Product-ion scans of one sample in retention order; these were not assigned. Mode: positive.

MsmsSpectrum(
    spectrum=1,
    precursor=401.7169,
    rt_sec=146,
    peaks={70.011: 304, 84.030: 284, 129.062: 290, 130.010: 251, 136.037: 499, 147.040: 548, 181.103: 223, 227.078: 238, 233.105: 258, 244.106: 1000, 261.102: 162, 281.178: 210, 299.191: 432, 396.251: 161}
)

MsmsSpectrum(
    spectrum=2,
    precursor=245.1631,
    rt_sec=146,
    peaks={86.047: 1000, 130.025: 217, 156.046: 149, 157.054: 445, 158.060: 146, 167.040: 494, 168.048: 506, 170.064: 325, 171.071: 540, 172.080: 983, 173.083: 125, 182.066: 961, 183.070: 128, 228.077: 141}
)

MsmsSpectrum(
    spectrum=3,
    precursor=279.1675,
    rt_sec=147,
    peaks={70.011: 142, 72.027: 47, 84.030: 214, 86.047: 120, 110.027: 53, 116.028: 411, 120.039: 43, 129.062: 1000, 130.065: 78, 183.118: 45, 210.134: 80, 212.113: 87, 230.126: 211, 256.144: 137}
)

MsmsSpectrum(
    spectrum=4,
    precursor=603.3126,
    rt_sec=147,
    peaks={70.011: 50, 136.037: 88, 147.040: 141, 169.101: 119, 197.100: 194, 227.079: 51, 233.104: 65, 244.107: 1000, 245.109: 128, 261.103: 60, 360.179: 47, 407.183: 93, 504.240: 69, 603.313: 212}
)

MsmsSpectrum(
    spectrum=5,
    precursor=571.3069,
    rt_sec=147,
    peaks={70.011: 114, 171.044: 81, 213.061: 110, 215.113: 413, 217.105: 103, 230.089: 1000, 231.093: 103, 243.111: 246, 244.109: 73, 245.106: 81, 329.167: 78, 331.146: 104, 417.188: 84, 428.205: 170}
)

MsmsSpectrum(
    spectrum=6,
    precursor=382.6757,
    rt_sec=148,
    peaks={70.011: 234, 102.009: 154, 110.027: 269, 129.063: 214, 147.076: 291, 167.048: 401, 178.018: 145, 185.062: 184, 195.047: 260, 196.032: 287, 217.107: 322, 226.130: 125, 244.143: 1000, 266.104: 153}
)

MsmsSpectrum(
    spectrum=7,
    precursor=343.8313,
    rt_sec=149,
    peaks={70.011: 259, 84.031: 295, 86.047: 166, 110.027: 1000, 120.039: 220, 129.062: 408, 130.047: 140, 136.037: 105, 147.076: 187, 217.106: 164, 240.105: 147, 244.143: 375, 288.132: 97, 341.168: 135}
)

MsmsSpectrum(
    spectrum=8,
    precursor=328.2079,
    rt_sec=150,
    peaks={70.011: 358, 72.027: 72, 84.030: 21, 86.047: 54, 110.027: 34, 129.062: 26, 169.101: 131, 183.119: 82, 197.100: 39, 229.130: 1000, 230.134: 101, 231.141: 23}
)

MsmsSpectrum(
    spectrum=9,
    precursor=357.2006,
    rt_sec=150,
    peaks={83.994: 339, 84.030: 249, 86.047: 396, 102.009: 185, 115.044: 354, 129.062: 937, 130.010: 254, 148.024: 490, 183.119: 158, 197.100: 174, 198.095: 334, 226.094: 1000, 228.147: 224, 342.236: 173}
)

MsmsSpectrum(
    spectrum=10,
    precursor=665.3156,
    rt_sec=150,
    peaks={70.011: 56, 86.047: 54, 136.037: 217, 201.095: 96, 203.075: 1000, 204.078: 97, 207.085: 80, 229.094: 721, 230.097: 87, 300.138: 655, 301.141: 102, 366.155: 90, 435.216: 163, 463.212: 76}
)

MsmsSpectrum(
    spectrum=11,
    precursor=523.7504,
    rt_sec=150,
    peaks={70.011: 180, 72.027: 138, 86.047: 205, 110.027: 955, 129.062: 581, 201.095: 509, 217.092: 865, 227.089: 715, 229.094: 392, 244.107: 157, 245.090: 1000, 358.150: 150, 436.175: 292, 443.206: 218}
)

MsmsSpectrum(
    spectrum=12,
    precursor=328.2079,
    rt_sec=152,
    peaks={70.011: 459, 72.027: 78, 84.030: 40, 86.047: 84, 110.027: 63, 120.039: 35, 129.062: 77, 136.036: 41, 169.101: 240, 183.119: 72, 197.099: 47, 215.113: 170, 229.130: 1000, 230.133: 126}
)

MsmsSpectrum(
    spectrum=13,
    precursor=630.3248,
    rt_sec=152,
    peaks={129.062: 48, 147.040: 147, 227.078: 51, 240.111: 76, 244.107: 1000, 245.109: 145, 337.173: 24, 359.196: 27, 369.180: 72, 387.193: 82, 391.188: 109, 392.190: 25, 484.250: 41, 630.325: 316}
)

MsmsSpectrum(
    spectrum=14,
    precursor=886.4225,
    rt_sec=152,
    peaks={244.107: 66, 296.106: 70, 324.140: 211, 437.231: 129, 522.216: 85, 540.227: 58, 551.281: 71, 573.286: 70, 653.316: 210, 654.319: 73, 670.343: 1000, 671.345: 381, 672.346: 86, 886.423: 356}
)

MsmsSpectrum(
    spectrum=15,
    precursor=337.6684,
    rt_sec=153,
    peaks={70.011: 342, 72.027: 156, 116.028: 136, 129.063: 117, 130.010: 256, 136.037: 373, 143.081: 666, 147.040: 491, 171.080: 119, 227.078: 214, 233.105: 493, 244.107: 1000, 245.109: 109, 261.102: 189}
)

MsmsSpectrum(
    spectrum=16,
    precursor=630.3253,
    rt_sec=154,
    peaks={129.062: 51, 147.040: 147, 227.080: 56, 229.130: 37, 240.111: 83, 244.107: 1000, 245.109: 147, 272.116: 30, 369.181: 73, 387.192: 83, 391.188: 107, 484.251: 37, 614.297: 34, 630.326: 301}
)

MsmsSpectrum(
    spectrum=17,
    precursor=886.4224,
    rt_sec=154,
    peaks={215.114: 56, 244.107: 103, 296.107: 67, 324.141: 216, 437.233: 136, 522.217: 91, 573.287: 68, 635.304: 59, 653.317: 194, 654.319: 67, 670.343: 1000, 671.344: 360, 672.344: 81, 886.423: 288}
)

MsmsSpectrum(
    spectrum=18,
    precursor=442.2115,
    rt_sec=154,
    peaks={83.994: 372, 86.047: 523, 102.009: 441, 110.027: 675, 116.028: 446, 129.062: 589, 140.033: 446, 155.046: 392, 203.075: 1000, 212.077: 530, 217.056: 872, 235.095: 445, 245.054: 818, 253.108: 484}
)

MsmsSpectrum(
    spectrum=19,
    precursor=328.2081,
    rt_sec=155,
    peaks={70.011: 489, 72.027: 115, 84.031: 145, 86.047: 273, 110.027: 139, 120.039: 94, 129.062: 231, 136.037: 63, 169.101: 294, 183.119: 126, 185.136: 59, 215.112: 110, 229.131: 1000, 230.133: 119}
)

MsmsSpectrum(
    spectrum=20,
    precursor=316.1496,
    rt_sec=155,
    peaks={70.011: 141, 104.008: 44, 112.043: 81, 141.065: 28, 157.074: 38, 183.093: 105, 195.048: 36, 200.122: 178, 213.061: 127, 227.089: 69, 229.131: 79, 255.087: 88, 272.116: 1000, 273.118: 125}
)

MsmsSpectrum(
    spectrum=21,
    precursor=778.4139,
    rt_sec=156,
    peaks={127.046: 92, 155.046: 183, 187.078: 86, 325.135: 68, 325.171: 55, 357.164: 181, 394.234: 94, 422.231: 107, 454.222: 679, 455.226: 165, 511.248: 323, 512.250: 84, 592.308: 86, 778.414: 1000}
)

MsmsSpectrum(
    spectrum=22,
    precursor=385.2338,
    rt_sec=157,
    peaks={70.011: 189, 86.047: 104, 110.027: 39, 127.046: 428, 143.081: 44, 155.046: 428, 156.049: 32, 169.101: 75, 171.080: 34, 215.113: 1000, 216.116: 110, 226.130: 33, 255.113: 40, 272.141: 255}
)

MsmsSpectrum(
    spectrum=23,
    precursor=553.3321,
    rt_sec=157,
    peaks={70.011: 78, 120.039: 76, 136.037: 101, 147.040: 191, 169.100: 35, 183.119: 144, 211.118: 274, 227.078: 57, 244.107: 1000, 245.092: 437, 246.096: 39, 283.126: 55, 310.196: 41, 553.333: 122}
)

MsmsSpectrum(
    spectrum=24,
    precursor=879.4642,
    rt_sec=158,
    peaks={155.046: 68, 187.078: 48, 268.109: 55, 357.164: 121, 454.223: 875, 455.226: 206, 511.247: 470, 512.250: 127, 523.284: 108, 604.297: 95, 693.360: 75, 721.392: 137, 722.396: 48, 879.464: 1000}
)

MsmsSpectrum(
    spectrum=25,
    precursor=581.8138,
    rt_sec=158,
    peaks={143.081: 277, 155.046: 130, 171.044: 271, 183.118: 213, 268.109: 90, 344.168: 95, 353.206: 200, 381.202: 98, 411.719: 338, 412.221: 139, 496.758: 1000, 497.259: 542, 497.760: 150, 555.286: 260}
)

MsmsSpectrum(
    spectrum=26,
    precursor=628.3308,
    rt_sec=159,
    peaks={70.011: 60, 155.047: 215, 186.094: 201, 187.042: 81, 214.092: 54, 243.111: 144, 256.108: 73, 284.106: 459, 285.109: 67, 302.118: 62, 318.151: 74, 397.199: 58, 415.211: 1000, 416.214: 223}
)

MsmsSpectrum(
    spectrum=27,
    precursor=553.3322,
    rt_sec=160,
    peaks={70.011: 143, 86.047: 63, 120.039: 191, 136.037: 247, 147.040: 205, 155.047: 65, 183.119: 178, 211.118: 290, 227.079: 80, 244.107: 1000, 245.091: 972, 246.095: 86, 283.125: 121, 553.333: 106}
)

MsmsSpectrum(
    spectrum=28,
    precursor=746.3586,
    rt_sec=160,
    peaks={217.107: 375, 226.130: 119, 244.143: 626, 245.146: 96, 259.053: 125, 284.105: 144, 383.182: 98, 488.283: 131, 497.275: 117, 682.359: 524, 683.362: 221, 743.404: 354, 744.405: 119, 746.359: 1000}
)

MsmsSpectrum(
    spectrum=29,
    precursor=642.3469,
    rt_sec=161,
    peaks={70.011: 61, 115.044: 89, 198.095: 173, 226.094: 723, 227.097: 87, 258.087: 59, 355.149: 351, 356.151: 70, 357.164: 118, 375.177: 93, 455.208: 152, 472.235: 1000, 473.238: 243, 525.264: 57}
)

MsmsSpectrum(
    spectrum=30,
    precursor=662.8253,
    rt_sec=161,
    peaks={110.027: 253, 116.028: 203, 203.075: 682, 231.073: 388, 235.095: 123, 244.106: 129, 245.054: 194, 253.108: 235, 346.111: 262, 475.162: 191, 605.293: 242, 605.792: 123, 660.325: 136, 662.826: 1000}
)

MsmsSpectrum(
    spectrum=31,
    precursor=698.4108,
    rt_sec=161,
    peaks={171.081: 91, 183.119: 315, 199.081: 89, 211.117: 498, 217.092: 677, 268.146: 248, 294.163: 180, 312.176: 1000, 313.179: 170, 318.151: 398, 383.219: 141, 482.293: 257, 528.300: 509, 529.303: 148}
)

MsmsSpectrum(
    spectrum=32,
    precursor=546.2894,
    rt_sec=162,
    peaks={70.011: 107, 116.028: 131, 136.037: 128, 143.081: 151, 171.080: 79, 183.119: 61, 233.105: 1000, 234.107: 154, 261.103: 532, 262.106: 85, 268.146: 60, 279.115: 217, 376.176: 214, 377.179: 47}
)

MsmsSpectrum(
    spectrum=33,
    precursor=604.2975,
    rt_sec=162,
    peaks={86.047: 519, 129.063: 458, 136.037: 821, 169.101: 657, 171.045: 636, 197.100: 761, 227.078: 760, 233.105: 723, 244.107: 463, 245.091: 682, 261.103: 1000, 326.157: 719, 489.230: 770, 604.297: 576}
)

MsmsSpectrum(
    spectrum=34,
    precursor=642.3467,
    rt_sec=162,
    peaks={70.011: 86, 115.044: 118, 143.081: 69, 198.095: 208, 226.094: 829, 227.097: 101, 258.087: 70, 355.149: 397, 356.151: 75, 357.164: 134, 375.176: 97, 455.208: 157, 472.235: 1000, 473.238: 247}
)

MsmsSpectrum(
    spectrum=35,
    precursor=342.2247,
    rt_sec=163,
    peaks={70.011: 219, 86.047: 132, 110.027: 34, 183.119: 91, 211.118: 25, 229.130: 1000, 230.133: 113}
)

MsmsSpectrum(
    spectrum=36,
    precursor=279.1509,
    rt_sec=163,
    peaks={70.011: 40, 84.030: 101, 86.047: 171, 103.009: 97, 108.000: 52, 120.039: 1000, 121.042: 85, 124.045: 95, 129.062: 137, 155.976: 36, 166.055: 26, 183.118: 37, 204.016: 51, 229.131: 26}
)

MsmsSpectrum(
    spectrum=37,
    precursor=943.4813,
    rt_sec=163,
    peaks={284.106: 387, 369.202: 138, 397.198: 445, 398.201: 105, 496.272: 261, 497.232: 80, 610.318: 154, 625.318: 170, 709.392: 140, 730.365: 1000, 731.369: 354, 732.372: 85, 838.440: 79, 943.482: 429}
)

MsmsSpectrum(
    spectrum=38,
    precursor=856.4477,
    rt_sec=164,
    peaks={186.094: 87, 284.105: 485, 285.109: 69, 369.202: 171, 397.198: 489, 398.201: 107, 496.272: 249, 497.274: 64, 610.320: 116, 643.331: 1000, 644.334: 329, 645.337: 72, 709.392: 75, 856.449: 229}
)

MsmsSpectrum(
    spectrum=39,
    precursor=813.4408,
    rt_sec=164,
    peaks={183.119: 205, 211.118: 282, 217.092: 441, 244.106: 406, 294.164: 196, 312.176: 914, 313.179: 156, 318.150: 438, 440.243: 159, 528.300: 1000, 529.303: 297, 597.324: 590, 598.327: 202, 813.441: 290}
)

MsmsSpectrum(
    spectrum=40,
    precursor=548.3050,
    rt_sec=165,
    peaks={70.011: 182, 86.047: 80, 136.037: 432, 183.119: 746, 184.122: 79, 189.094: 179, 211.118: 412, 215.112: 70, 233.104: 76, 235.120: 230, 244.107: 77, 263.119: 80, 286.158: 1000, 287.161: 161}
)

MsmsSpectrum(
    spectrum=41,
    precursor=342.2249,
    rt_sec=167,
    peaks={70.011: 587, 72.027: 57, 84.030: 123, 86.047: 460, 110.028: 193, 120.039: 74, 129.062: 100, 183.119: 631, 184.122: 65, 185.134: 60, 211.118: 71, 229.130: 1000, 230.132: 90, 245.163: 54}
)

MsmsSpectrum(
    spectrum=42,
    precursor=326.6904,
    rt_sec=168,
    peaks={70.011: 326, 72.027: 163, 86.047: 251, 130.010: 300, 147.040: 572, 169.101: 523, 185.135: 474, 197.100: 179, 211.117: 109, 213.134: 245, 227.078: 280, 244.107: 1000, 245.110: 125, 310.196: 104}
)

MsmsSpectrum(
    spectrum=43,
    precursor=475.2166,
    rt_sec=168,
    peaks={70.011: 137, 86.047: 37, 104.008: 36, 120.039: 33, 129.063: 48, 153.031: 45, 159.024: 32, 171.044: 339, 172.047: 33, 183.118: 58, 219.054: 198, 229.130: 1000, 230.133: 118, 302.154: 44}
)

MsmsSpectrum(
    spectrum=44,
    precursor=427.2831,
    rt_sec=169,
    peaks={70.011: 209, 72.027: 53, 86.046: 141, 120.039: 61, 155.046: 125, 169.101: 111, 183.119: 110, 185.135: 141, 211.117: 87, 215.113: 1000, 216.116: 117, 217.108: 80, 229.130: 53, 244.143: 67}
)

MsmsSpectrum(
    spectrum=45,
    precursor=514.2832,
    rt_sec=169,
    peaks={70.011: 133, 72.027: 54, 86.047: 74, 110.028: 61, 120.039: 55, 129.063: 55, 155.047: 36, 159.042: 129, 169.101: 36, 183.118: 73, 187.042: 113, 229.130: 1000, 230.133: 126, 512.315: 67}
)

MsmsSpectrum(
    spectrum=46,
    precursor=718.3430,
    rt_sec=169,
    peaks={102.009: 170, 110.027: 438, 116.028: 218, 229.131: 340, 244.107: 304, 245.054: 244, 253.109: 186, 457.150: 308, 586.199: 199, 660.812: 190, 661.314: 151, 715.394: 147, 716.368: 149, 718.345: 1000}
)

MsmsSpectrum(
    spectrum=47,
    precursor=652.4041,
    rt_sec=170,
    peaks={70.011: 44, 147.040: 107, 169.101: 174, 185.135: 92, 197.100: 129, 213.133: 145, 227.078: 36, 229.131: 52, 244.107: 1000, 245.105: 122, 310.196: 182, 409.272: 50, 440.243: 118, 441.244: 34}
)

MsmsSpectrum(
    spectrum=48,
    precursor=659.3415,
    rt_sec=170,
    peaks={70.011: 47, 171.080: 40, 217.108: 214, 218.111: 31, 245.091: 1000, 246.095: 123, 268.146: 108, 387.229: 42, 392.171: 68, 415.226: 39, 489.230: 189, 490.233: 53, 560.270: 32, 659.341: 30}
)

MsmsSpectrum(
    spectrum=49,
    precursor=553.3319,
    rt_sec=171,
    peaks={70.011: 112, 155.046: 126, 183.118: 133, 211.118: 127, 212.077: 287, 226.094: 153, 229.130: 1000, 230.133: 133, 286.158: 149, 325.172: 125, 357.201: 247, 383.218: 303, 440.244: 135, 553.332: 172}
)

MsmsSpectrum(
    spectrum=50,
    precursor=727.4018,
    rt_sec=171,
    peaks={155.047: 114, 186.094: 138, 214.092: 64, 229.130: 80, 256.108: 65, 284.105: 708, 285.108: 93, 369.202: 182, 397.199: 400, 398.202: 85, 514.283: 1000, 515.286: 266, 516.288: 49, 727.403: 56}
)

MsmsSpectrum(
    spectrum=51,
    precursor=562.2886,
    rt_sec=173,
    peaks={70.011: 76, 86.047: 28, 104.008: 119, 130.046: 50, 141.028: 24, 157.062: 24, 175.076: 103, 183.118: 38, 185.062: 214, 203.075: 139, 229.130: 1000, 230.133: 112, 316.117: 43, 360.184: 78}
)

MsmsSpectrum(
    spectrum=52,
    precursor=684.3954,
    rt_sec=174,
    peaks={86.047: 80, 185.135: 50, 213.061: 75, 215.113: 160, 217.093: 40, 230.089: 1000, 231.092: 118, 243.111: 900, 244.114: 120, 329.168: 83, 356.206: 500, 357.209: 101, 427.284: 58, 455.280: 115}
)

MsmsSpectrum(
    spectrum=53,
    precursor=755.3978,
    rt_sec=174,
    peaks={86.047: 74, 184.078: 120, 212.077: 710, 213.079: 72, 229.130: 1000, 230.134: 138, 244.107: 115, 316.134: 103, 343.184: 94, 413.195: 68, 440.243: 886, 441.246: 224, 527.242: 106, 755.399: 105}
)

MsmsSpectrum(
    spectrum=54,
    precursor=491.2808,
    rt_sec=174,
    peaks={70.011: 137, 120.039: 56, 136.037: 440, 137.040: 41, 183.119: 43, 199.079: 45, 227.078: 54, 229.095: 35, 229.130: 1000, 230.134: 135, 235.121: 155, 236.123: 29, 245.106: 118, 344.168: 58}
)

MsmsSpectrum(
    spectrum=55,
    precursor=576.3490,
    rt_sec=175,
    peaks={110.027: 379, 116.028: 145, 178.102: 196, 183.119: 603, 211.118: 674, 212.121: 89, 223.130: 1000, 224.133: 130, 229.130: 140, 251.129: 748, 252.132: 125, 326.193: 372, 461.281: 126, 576.349: 178}
)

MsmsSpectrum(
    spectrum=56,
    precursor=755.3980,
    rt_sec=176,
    peaks={86.047: 86, 184.078: 129, 212.077: 735, 213.080: 75, 229.130: 1000, 230.134: 138, 244.106: 256, 316.134: 104, 343.183: 97, 413.195: 81, 440.243: 930, 441.247: 241, 527.244: 106, 755.400: 116}
)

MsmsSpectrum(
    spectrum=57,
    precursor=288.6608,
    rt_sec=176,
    peaks={70.011: 134, 86.047: 87, 95.013: 24, 110.027: 1000, 111.030: 49, 116.028: 343, 138.028: 76, 178.103: 373, 179.105: 38, 206.102: 57, 223.130: 657, 224.133: 85, 251.128: 357, 252.132: 44}
)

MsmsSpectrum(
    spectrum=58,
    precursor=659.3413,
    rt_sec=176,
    peaks={70.011: 69, 171.081: 51, 217.107: 243, 218.112: 32, 229.130: 54, 245.091: 1000, 246.094: 117, 268.146: 107, 387.228: 33, 392.173: 64, 415.226: 38, 489.230: 169, 490.234: 51, 659.343: 33}
)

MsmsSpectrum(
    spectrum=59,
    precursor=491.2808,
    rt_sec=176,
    peaks={70.011: 275, 86.047: 114, 120.039: 135, 129.063: 102, 136.037: 578, 183.119: 90, 199.079: 88, 227.078: 104, 229.094: 88, 229.130: 1000, 230.134: 173, 235.120: 186, 245.106: 94, 344.168: 110}
)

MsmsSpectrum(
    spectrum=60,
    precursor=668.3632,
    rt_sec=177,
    peaks={70.011: 60, 167.049: 68, 184.078: 124, 195.048: 61, 201.095: 105, 212.077: 556, 213.080: 63, 229.130: 1000, 230.133: 130, 309.130: 67, 326.157: 69, 343.185: 93, 440.243: 460, 441.246: 111}
)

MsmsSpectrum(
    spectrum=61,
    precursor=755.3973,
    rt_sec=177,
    peaks={70.011: 105, 184.078: 109, 212.076: 651, 229.130: 1000, 230.089: 103, 230.133: 171, 244.107: 411, 245.092: 264, 316.135: 118, 343.183: 95, 440.243: 742, 441.245: 217, 489.230: 117, 755.400: 106}
)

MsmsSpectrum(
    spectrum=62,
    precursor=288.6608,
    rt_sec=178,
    peaks={70.011: 126, 86.047: 76, 110.027: 1000, 111.030: 52, 116.028: 320, 117.032: 32, 138.028: 59, 178.103: 332, 179.106: 43, 206.101: 52, 223.130: 622, 224.133: 83, 251.129: 359, 252.133: 40}
)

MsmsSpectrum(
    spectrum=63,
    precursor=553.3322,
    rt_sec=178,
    peaks={70.011: 65, 86.047: 51, 126.014: 35, 155.083: 44, 183.082: 41, 195.084: 40, 200.111: 291, 201.114: 33, 228.110: 86, 229.130: 794, 230.134: 97, 325.173: 34, 326.193: 1000, 327.196: 200}
)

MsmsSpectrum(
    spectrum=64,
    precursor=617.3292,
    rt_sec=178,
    peaks={70.011: 219, 86.046: 506, 157.062: 464, 173.060: 895, 183.119: 254, 185.062: 914, 211.118: 224, 229.131: 216, 280.147: 229, 298.159: 1000, 320.145: 483, 417.241: 341, 445.237: 546, 540.004: 269}
)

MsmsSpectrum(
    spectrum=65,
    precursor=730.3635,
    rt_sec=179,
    peaks={70.011: 85, 129.062: 58, 147.076: 90, 217.108: 234, 226.130: 134, 230.089: 61, 244.143: 971, 245.106: 56, 245.146: 127, 340.119: 204, 391.224: 53, 459.201: 49, 488.282: 140, 730.363: 1000}
)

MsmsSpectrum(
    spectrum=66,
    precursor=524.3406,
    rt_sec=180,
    peaks={70.011: 147, 86.047: 133, 116.028: 227, 136.037: 131, 169.101: 1000, 170.104: 103, 183.118: 81, 185.135: 220, 197.100: 706, 213.133: 260, 215.113: 126, 217.108: 97, 310.196: 219, 312.176: 196}
)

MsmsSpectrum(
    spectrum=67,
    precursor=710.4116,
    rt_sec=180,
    peaks={155.047: 256, 199.079: 252, 215.113: 1000, 230.089: 717, 272.140: 627, 280.147: 436, 308.145: 249, 326.157: 381, 385.234: 284, 393.239: 276, 439.247: 359, 478.260: 303, 496.273: 356, 710.411: 755}
)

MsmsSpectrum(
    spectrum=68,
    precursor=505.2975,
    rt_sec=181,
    peaks={70.011: 111, 86.047: 65, 120.039: 21, 136.037: 353, 137.040: 31, 183.119: 52, 229.130: 1000, 230.133: 145, 249.138: 133, 250.141: 24}
)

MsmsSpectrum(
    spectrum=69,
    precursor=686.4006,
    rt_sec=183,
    peaks={70.011: 22, 155.046: 25, 157.073: 27, 169.075: 26, 197.075: 46, 229.130: 112, 230.090: 30, 413.219: 41, 556.285: 23, 573.313: 89, 574.316: 28, 669.373: 97, 670.378: 42, 686.401: 1000}
)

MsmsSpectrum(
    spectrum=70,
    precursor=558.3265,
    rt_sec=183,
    peaks={70.011: 75, 126.014: 45, 167.084: 22, 171.117: 73, 195.084: 43, 199.116: 52, 229.130: 22, 263.119: 928, 264.122: 154, 360.180: 1000, 361.183: 229, 362.185: 31}
)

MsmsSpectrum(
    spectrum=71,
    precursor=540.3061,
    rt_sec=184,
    peaks={70.011: 101, 86.046: 118, 155.083: 126, 183.082: 106, 200.111: 701, 201.114: 91, 215.113: 1000, 216.116: 117, 228.110: 136, 308.180: 130, 316.171: 71, 391.224: 72, 409.236: 111, 537.301: 142}
)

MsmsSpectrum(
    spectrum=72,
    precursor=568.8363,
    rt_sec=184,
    peaks={70.011: 63, 86.047: 31, 129.062: 66, 133.022: 53, 186.094: 27, 213.061: 120, 226.094: 152, 230.089: 1000, 231.092: 116, 243.113: 29, 339.189: 114, 468.240: 219, 469.242: 59, 553.334: 27}
)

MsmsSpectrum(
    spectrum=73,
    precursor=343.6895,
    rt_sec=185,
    peaks={70.011: 573, 112.043: 258, 120.039: 118, 127.046: 108, 142.061: 137, 155.046: 182, 157.074: 164, 169.076: 347, 186.105: 216, 197.075: 324, 214.104: 1000, 217.108: 157, 229.130: 512, 311.167: 185}
)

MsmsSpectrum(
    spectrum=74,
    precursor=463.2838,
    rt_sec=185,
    peaks={84.031: 120, 86.047: 452, 102.009: 129, 118.044: 223, 129.062: 409, 197.101: 107, 198.095: 205, 226.094: 1000, 227.097: 133, 231.147: 162, 243.113: 106, 339.189: 506, 340.191: 115, 453.277: 232}
)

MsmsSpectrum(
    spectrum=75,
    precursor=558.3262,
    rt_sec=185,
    peaks={70.011: 96, 136.037: 219, 155.047: 69, 171.117: 79, 183.119: 60, 217.108: 124, 235.120: 94, 244.143: 97, 263.119: 884, 264.122: 142, 337.209: 120, 360.180: 1000, 361.183: 219, 365.207: 77}
)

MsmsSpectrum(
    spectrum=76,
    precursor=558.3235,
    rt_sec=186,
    peaks={70.011: 131, 136.037: 424, 155.046: 138, 183.118: 100, 217.108: 209, 235.121: 160, 244.143: 203, 245.105: 95, 263.118: 937, 264.121: 161, 337.209: 221, 360.180: 1000, 361.183: 223, 365.207: 147}
)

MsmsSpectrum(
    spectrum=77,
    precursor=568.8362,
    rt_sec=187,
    peaks={70.011: 66, 86.047: 49, 129.063: 72, 133.021: 52, 183.118: 36, 213.060: 117, 226.093: 161, 229.130: 37, 230.089: 1000, 231.092: 123, 243.112: 40, 339.189: 109, 468.239: 212, 469.242: 59}
)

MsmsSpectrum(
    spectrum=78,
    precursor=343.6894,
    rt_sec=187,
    peaks={70.011: 589, 110.028: 141, 112.044: 195, 120.039: 206, 142.060: 145, 155.046: 213, 157.074: 149, 169.076: 367, 186.105: 208, 197.074: 294, 214.104: 1000, 217.108: 144, 229.130: 488, 311.166: 180}
)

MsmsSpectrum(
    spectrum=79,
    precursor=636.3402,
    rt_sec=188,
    peaks={70.011: 85, 116.028: 107, 120.039: 161, 136.037: 104, 233.105: 1000, 233.141: 184, 234.107: 143, 261.103: 658, 261.138: 184, 262.106: 126, 279.115: 224, 358.201: 79, 376.176: 392, 377.178: 85}
)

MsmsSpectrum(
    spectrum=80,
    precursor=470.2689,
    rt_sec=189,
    peaks={70.011: 161, 86.046: 41, 127.047: 79, 155.046: 150, 183.119: 57, 217.107: 122, 229.130: 1000, 230.133: 109, 245.105: 40, 254.132: 40, 342.190: 141, 342.692: 60, 410.243: 122, 467.264: 86}
)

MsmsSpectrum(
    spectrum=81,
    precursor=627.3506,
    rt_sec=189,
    peaks={70.011: 119, 155.046: 314, 183.119: 100, 217.108: 309, 229.130: 957, 230.134: 130, 245.106: 224, 286.158: 444, 302.154: 190, 337.210: 77, 383.218: 1000, 384.221: 229, 530.294: 112, 627.351: 243}
)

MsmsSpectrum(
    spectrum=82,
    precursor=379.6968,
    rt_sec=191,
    peaks={70.011: 422, 72.027: 166, 118.044: 185, 120.039: 264, 143.081: 275, 171.080: 226, 183.082: 156, 199.079: 323, 217.108: 1000, 227.078: 374, 229.094: 175, 245.106: 443, 268.146: 300, 344.170: 244}
)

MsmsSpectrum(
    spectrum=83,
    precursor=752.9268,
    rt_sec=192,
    peaks={215.113: 1000, 216.116: 112, 226.094: 152, 316.171: 152, 340.148: 273, 344.169: 272, 453.239: 323, 540.275: 105, 588.301: 154, 635.352: 160, 636.344: 109, 638.352: 248, 653.363: 434, 654.366: 172}
)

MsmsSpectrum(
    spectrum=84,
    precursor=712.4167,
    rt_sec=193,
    peaks={120.039: 20, 141.065: 21, 183.093: 40, 183.119: 30, 212.077: 23, 217.106: 23, 223.094: 33, 229.130: 136, 244.106: 21, 320.156: 28, 439.237: 77, 440.244: 26, 599.329: 56, 712.417: 1000}
)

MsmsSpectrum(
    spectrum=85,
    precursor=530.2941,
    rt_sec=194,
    peaks={70.011: 91, 120.039: 63, 127.046: 362, 155.046: 511, 156.048: 45, 183.119: 41, 217.108: 34, 229.130: 1000, 230.134: 126, 245.105: 24, 274.135: 35, 284.121: 73, 302.133: 63, 376.212: 37}
)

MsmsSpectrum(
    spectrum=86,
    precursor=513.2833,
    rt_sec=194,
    peaks={70.011: 94, 120.039: 109, 171.117: 306, 199.116: 97, 217.108: 112, 245.092: 1000, 246.095: 122, 342.168: 282, 358.200: 86, 427.262: 135, 455.259: 315, 456.262: 93, 472.286: 140, 486.266: 75}
)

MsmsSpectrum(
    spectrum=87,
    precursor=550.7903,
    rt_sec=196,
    peaks={70.011: 91, 136.037: 207, 155.046: 118, 183.119: 120, 213.061: 127, 217.108: 116, 230.089: 1000, 231.092: 120, 235.121: 172, 245.106: 109, 252.113: 101, 263.119: 99, 337.210: 346, 365.207: 247}
)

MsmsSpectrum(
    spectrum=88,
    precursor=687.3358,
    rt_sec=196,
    peaks={70.011: 56, 212.077: 128, 217.056: 152, 223.131: 71, 229.131: 1000, 230.133: 133, 251.129: 123, 288.101: 63, 428.208: 52, 439.284: 103, 440.244: 162, 461.281: 82, 534.217: 106, 685.370: 655}
)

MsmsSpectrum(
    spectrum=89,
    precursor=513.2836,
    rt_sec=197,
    peaks={70.011: 101, 120.039: 116, 171.117: 299, 199.116: 108, 217.107: 108, 245.092: 1000, 246.095: 124, 342.168: 279, 358.200: 89, 427.263: 130, 455.259: 302, 456.261: 92, 472.286: 145, 486.266: 80}
)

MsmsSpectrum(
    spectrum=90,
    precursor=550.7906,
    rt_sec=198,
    peaks={70.011: 131, 136.037: 182, 155.046: 133, 183.119: 135, 213.061: 130, 217.108: 136, 230.089: 1000, 231.091: 113, 235.120: 165, 245.105: 115, 252.113: 99, 263.118: 107, 337.209: 335, 365.206: 247}
)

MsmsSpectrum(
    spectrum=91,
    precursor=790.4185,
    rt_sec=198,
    peaks={120.039: 89, 136.037: 73, 155.046: 94, 229.130: 506, 233.105: 145, 245.106: 67, 261.102: 225, 286.158: 238, 383.218: 1000, 384.222: 219, 408.183: 83, 530.294: 167, 627.350: 74, 790.419: 938}
)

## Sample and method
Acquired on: impact HD
Treatment: coffee extract
Time: 48 h
Setting: anaerobic
Run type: medium control
Extract: 50% methanol-water
Medium: diluted BHI
Data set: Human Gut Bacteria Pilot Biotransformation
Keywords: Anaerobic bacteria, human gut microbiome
